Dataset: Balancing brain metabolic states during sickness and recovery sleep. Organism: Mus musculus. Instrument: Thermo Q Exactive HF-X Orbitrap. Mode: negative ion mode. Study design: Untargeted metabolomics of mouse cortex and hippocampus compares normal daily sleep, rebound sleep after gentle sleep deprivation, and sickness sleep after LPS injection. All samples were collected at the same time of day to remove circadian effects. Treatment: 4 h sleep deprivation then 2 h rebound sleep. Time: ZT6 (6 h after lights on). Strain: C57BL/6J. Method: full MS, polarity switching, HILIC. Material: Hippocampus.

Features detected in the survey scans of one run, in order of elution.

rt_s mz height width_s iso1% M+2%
177 104.043 2.0e6 3 - -
177 217.119 1.9e6 3 - -
177 103.004 1.8e6 3 - -
177 180.034 1.7e6 4 - -
177 99.009 1.7e6 4 - -
177 129.056 1.6e6 6 - -
177 131.071 1.6e6 4 - -
177 110.958 1.5e6 3 - -
177 145.050 1.5e6 4 - -
177 468.104 1.5e6 4 - -
177 160.062 1.4e6 4 - -
177 111.020 1.4e6 7 - -
177 192.070 1.3e6 4 - -
177 131.035 1.3e6 4 - -
177 494.325 1.3e6 4 - -
177 120.996 1.2e6 3 - -
177 170.082 1.1e6 4 - -
177 133.087 1.1e6 4 - -
177 451.090 1.1e6 6 - -
177 143.071 1.1e6 4 - -
177 95.025 1.0e6 19 - -
177 359.030 9.7e5 4 - -
177 156.067 9.5e5 4 - -
177 174.023 9.5e5 4 - -
177 185.045 8.9e5 4 - -
177 464.278 8.5e5 4 - -
177 159.103 8.4e5 4 - -
177 226.108 8.2e5 4 - -
177 188.056 7.7e5 4 - -
177 220.065 7.0e5 3 - -
177 225.088 6.9e5 4 - -
177 165.056 6.6e5 7 - -
177 273.092 6.5e5 6 - -
177 158.046 6.0e5 4 - -
177 201.124 5.8e5 3 - -
177 372.179 5.8e5 3 - -
177 99.045 5.7e5 8 - -
177 274.075 5.5e5 3 - -
177 187.061 5.4e5 4 - -
177 145.014 5.1e5 4 - -
177 159.030 4.9e5 7 - -
177 253.217 4.7e5 53 - -
177 233.103 4.6e5 3 - -
177 231.135 4.5e5 7 - -
177 201.077 4.4e5 4 - -
177 100.004 4.3e5 11 - -
177 141.056 4.2e5 6 - -
177 177.042 4.2e5 7 - -
177 221.030 4.0e5 4 - -
177 127.040 4.0e5 15 - -
177 183.067 4.0e5 11 - -
177 152.072 3.9e5 6 - -
177 227.104 3.9e5 4 - -
177 156.030 3.8e5 8 - -
177 112.040 3.7e5 8 - -
177 147.066 3.6e5 9 - -
177 88.004 3.6e5 9 - -
177 145.087 3.5e5 4 - -
177 185.082 3.4e5 6 - -
178 152.535 4.8e6 4 10 -
178 130.051 2.8e6 6 - -
178 134.047 2.2e6 4 - -
178 236.005 2.1e6 3 - -
178 86.025 1.5e6 4 - -
178 306.076 1.4e6 4 - -
178 151.051 8.8e5 4 - -
178 470.197 8.1e5 3 - -
178 241.083 7.8e5 4 - -
178 472.212 6.2e5 3 - -
178 486.192 4.2e5 3 - -
178 488.208 3.8e5 3 - -
178 177.542 3.8e5 4 - -
179 88.012 2.9e6 4 - -
179 432.181 1.9e6 7 18 -
179 88.040 6.1e5 17 - -
179 189.034 4.1e5 11 - -
180 121.029 3.6e6 8 - -
180 378.241 9.2e5 6 - -
180 215.587 3.5e5 6 - -
181 138.020 3.0e6 17 - -
181 191.020 2.4e6 7 - -
181 89.018 1.9e6 4 - -
182 103.040 2.2e6 4 - -
182 89.039 3.5e5 4 - -
184 101.061 4.2e6 36 - -
184 166.018 3.6e6 4 - -
184 91.028 1.6e6 9 - -
184 89.032 1.4e6 4 - -
184 76.970 6.1e5 86 - -
184 170.997 6.0e5 31 - -
185 95.980 6.8e5 65 - -
190 117.019 7.1e5 54 - -
190 146.082 3.7e5 21 - -
191 89.031 3.0e6 3 3 -
191 143.108 3.0e6 15 - -
191 89.009 6.9e5 9 - -
193 89.017 4.5e6 3 - -
193 91.022 4.3e6 8 - -
193 157.123 3.9e6 17 - -
193 87.045 3.5e6 6 - -
193 187.042 3.0e6 10 - -
193 129.092 2.4e6 45 - -
194 89.018 4.6e6 4 - -
194 103.040 3.0e6 13 - -
196 109.041 1.3e6 4 - -
196 120.057 4.6e5 6 - -
198 89.032 3.6e6 4 - -
199 101.061 4.2e6 28 - -
199 129.019 3.8e6 15 - -
199 353.145 1.1e6 9 - -
202 87.045 3.3e6 12 - -
203 115.076 4.6e6 11 - -
203 106.041 2.4e6 6 - -
204 83.025 1.1e6 6 - -
206 273.076 3.5e5 15 - -
207 236.005 7.9e5 18 - -
209 109.041 1.5e6 13 - -
209 145.051 8.1e5 8 - -
211 186.045 3.8e6 11 - -
213 89.020 4.3e6 10 - -
213 89.029 2.9e6 12 - -
213 89.009 2.4e6 3 - -
214 87.009 4.2e6 13 - -
214 89.021 3.8e6 6 - -
214 89.028 3.5e6 8 - -
215 179.056 1.0e6 13 - -
215 88.597 3.6e5 16 - -
216 89.269 1.8e6 11 - -
216 88.780 1.7e6 11 - -
217 289.037 9.3e5 19 - -
217 263.041 6.1e5 11 - -
217 115.021 3.8e5 11 - -
218 160.061 8.1e5 12 - -
220 178.018 2.3e6 10 - -
220 377.040 6.2e5 18 - -
220 270.975 5.2e5 16 - -
222 91.022 4.3e6 7 - -
222 89.269 9.5e5 3 - -
222 223.119 7.3e5 12 - -
223 191.020 4.2e6 42 - -
223 157.123 3.7e6 19 - -
223 134.047 2.1e6 8 - -
223 85.029 1.2e6 19 - -
224 87.045 3.4e6 5 - -
224 84.009 1.2e6 51 - -
224 135.045 4.4e5 23 - -
225 91.029 3.4e6 5 - -
225 130.051 4.8e5 17 - -
226 125.024 4.1e5 14 - -
227 89.018 2.8e6 6 - -
229 101.061 4.2e6 10 - -
229 121.029 4.0e6 7 - -
229 87.045 3.5e6 7 - -
229 89.032 6.1e5 5 - -
230 103.040 3.7e6 16 4 -
231 91.022 4.7e6 12 - -
231 372.970 5.9e5 41 - -
233 128.035 2.6e6 9 - -
233 187.042 1.4e6 5 - -
233 239.044 1.2e6 17 - -
233 119.035 6.1e5 23 - -
233 132.057 4.0e5 5 - -
236 169.017 1.5e6 9 4 5
239 85.029 1.3e6 21 - -
239 112.986 7.6e5 12 - -
239 417.117 5.1e5 16 - -
239 143.071 4.0e5 290 - -
240 121.029 4.3e6 17 - -
240 93.034 3.8e6 75 - -
240 87.045 3.7e6 17 - -
240 255.233 3.3e6 29 - -
240 219.175 3.2e6 75 - -
240 91.030 6.3e5 5 - -
240 82.041 4.7e5 5 - -
240 136.051 4.6e5 5 - -
240 163.062 4.5e5 5 - -
240 111.056 3.9e5 5 - -
240 145.052 3.9e5 6 - -
240 148.052 3.5e5 5 - -
242 143.108 3.6e6 9 - -
242 96.970 1.5e6 20 - -
242 84.009 1.2e6 17 - -
242 448.040 6.0e5 20 14 -
243 533.186 1.1e6 12 25 -
244 101.061 4.4e6 17 - -
244 266.089 4.4e6 17 11 -
244 541.172 8.2e5 15 28 -
245 107.036 1.6e6 11 - -
245 135.044 9.9e5 17 - -
245 132.057 8.7e5 5 - -
245 477.177 6.7e5 19 20 -
245 466.102 6.5e5 17 19 -
245 163.062 6.2e5 5 - -
245 121.052 5.7e5 5 - -
245 145.052 5.7e5 5 - -
245 148.052 4.7e5 5 - -
245 130.041 4.0e5 5 - -
245 133.052 4.0e5 5 14 -
245 150.067 3.9e5 5 - -
245 82.041 3.9e5 10 - -
